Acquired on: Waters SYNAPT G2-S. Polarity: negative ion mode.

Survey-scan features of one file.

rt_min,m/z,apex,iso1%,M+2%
7.64,288.616,5.7e2,-,-
7.64,325.125,5.0e2,-,-
7.66,279.019,2.0e3,-,-
7.66,537.237,1.8e3,-,-
7.66,568.328,1.7e3,-,-
7.66,503.266,1.2e3,-,-
7.66,953.002,6.1e2,133,-
7.66,673.211,4.9e2,-,-
7.67,679.227,2.2e3,44,-
7.67,465.237,1.8e3,-,-
7.67,515.300,1.3e3,31,-
7.67,511.157,1.3e3,-,-
7.67,562.281,1.3e3,-,-
7.67,747.215,1.1e3,-,-
7.67,431.226,7.5e2,-,-
7.67,519.291,7.0e2,-,-
7.67,738.508,6.5e2,-,-
7.67,333.206,5.8e2,-,-
7.67,925.556,5.6e2,-,-
7.67,816.563,5.5e2,-,-
7.67,341.003,4.8e2,-,-
7.69,571.324,3.1e3,-,-
7.69,715.328,2.3e3,-,-
7.69,373.259,1.2e3,-,-
7.69,349.201,1.1e3,-,-
7.69,617.332,7.0e2,-,-
7.69,341.177,6.5e2,-,-
7.69,235.136,5.5e2,-,-
7.69,622.334,4.6e2,-,-
7.69,588.318,3.6e2,-,-
7.72,515.120,1.7e3,-,-
7.72,649.358,3.5e2,-,-
7.74,661.357,2.5e3,-,-
7.74,485.324,1.3e3,-,-
7.74,195.139,1.3e3,-,-
7.74,729.342,1.3e3,-,-
7.74,553.312,8.8e2,-,-
7.74,1111.087,5.7e2,-,-
7.74,263.127,5.5e2,-,-
7.74,309.132,4.7e2,-,-
7.74,499.276,3.7e2,-,-
7.75,325.157,2.8e3,22,-
7.75,211.134,1.2e3,-,-
7.75,288.619,8.6e2,-,-
7.75,513.342,5.2e2,-,-
7.75,966.463,4.2e2,-,-
7.75,186.065,3.9e2,-,-
7.75,163.040,3.8e2,-,-
7.77,480.278,1.7e3,-,-
7.77,459.165,9.4e2,-,-
7.77,564.328,5.6e2,-,-
7.77,381.190,5.5e2,-,-
7.77,512.270,4.0e2,-,-
7.77,880.602,3.9e2,-,-
7.77,162.893,3.9e2,-,-
7.77,308.098,3.5e2,-,-
7.79,523.281,1.5e3,-,-
7.79,531.295,1.4e3,-,-
7.79,647.378,9.5e2,-,-
7.79,527.266,6.8e2,-,-
7.79,858.512,4.4e2,-,-
7.80,261.114,1.0e3,-,-
7.80,681.286,9.3e2,-,-
7.80,393.139,6.6e2,-,-
7.80,249.152,3.8e2,-,-
7.80,289.119,3.7e2,-,-
7.82,383.206,3.2e3,-,-
7.82,870.548,1.0e3,-,-
7.82,553.276,1.0e3,-,-
7.82,192.082,7.0e2,-,-
7.82,547.287,7.0e2,-,-
7.82,857.517,4.1e2,-,-
7.84,511.157,3.0e3,-,-
7.84,423.274,2.9e3,-,-
7.84,476.245,2.2e3,-,-
7.84,72.993,1.4e3,-,-
7.84,405.187,1.3e3,-,-
7.84,263.877,7.6e2,-,-
7.84,517.312,6.7e2,-,-
7.84,319.194,4.0e2,-,-
7.84,397.205,3.4e2,-,-
7.86,467.236,2.5e3,-,-
7.86,605.223,2.0e3,-,-
7.86,474.230,2.0e3,-,-
7.86,533.226,1.4e3,-,-
7.86,353.233,9.8e2,-,-
7.86,815.201,9.3e2,-,-
7.86,835.528,8.6e2,62,-
7.86,473.251,8.4e2,-,-
7.86,471.274,8.3e2,-,-
7.86,747.564,4.4e2,-,-
7.86,521.259,4.1e2,-,-
7.87,747.215,2.4e3,-,-
7.87,487.304,2.1e3,-,-
7.87,357.142,1.6e3,-,-
7.87,591.316,8.8e2,-,-
7.87,555.290,7.4e2,-,-
7.87,601.211,6.9e2,-,-
7.87,307.155,6.1e2,-,-
7.87,463.306,5.7e2,-,-
